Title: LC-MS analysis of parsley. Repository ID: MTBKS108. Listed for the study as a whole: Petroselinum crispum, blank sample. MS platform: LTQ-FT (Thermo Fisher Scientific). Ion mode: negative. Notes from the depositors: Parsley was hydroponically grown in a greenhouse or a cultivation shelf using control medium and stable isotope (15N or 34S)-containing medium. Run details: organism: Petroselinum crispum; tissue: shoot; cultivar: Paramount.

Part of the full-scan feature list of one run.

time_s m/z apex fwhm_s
259 409.3000 8.3e2 12
340 299.0559 2.6e3 308
340 163.0611 2.5e3 308
340 161.0455 7.0e2 235
340 196.8942 6.6e2 118
360 341.1086 1.9e3 215
360 209.0664 8.8e2 196
360 442.0430 8.2e2 92
379 191.0559 1.6e3 235
379 353.0875 1.6e3 215
418 1365.9493 1.2e3 176
458 387.1142 1.1e3 215
458 339.0924 7.3e2 196
497 269.0876 3.7e3 308
497 182.0755 7.7e2 78
517 227.0773 2.5e3 269
517 207.0511 1.1e3 215
517 265.0925 9.4e2 117
574 270.0488 3.7e3 308
610 219.0509 2.9e3 308
978 378.9596 4.3e3 108
978 721.0751 4.2e3 90
1034 528.0412 4.4e3 129
1034 687.1852 1.7e3 129
1052 321.0831 4.4e3 111
1052 253.0933 4.3e3 220
1052 363.0345 3.4e3 111
1052 855.1873 2.9e3 129
1052 203.0198 2.5e3 166
1071 487.1771 4.2e3 166
1071 513.1473 2.4e3 185
1071 379.0829 1.8e3 167
1089 642.1250 3.7e3 130
1089 1027.2969 3.4e3 148
1089 359.0984 2.8e3 111
1089 554.1114 2.7e3 130
1089 516.1259 2.1e3 92
1089 687.1940 1.9e3 148
1108 747.1147 2.7e3 92
1108 383.0829 1.3e3 167
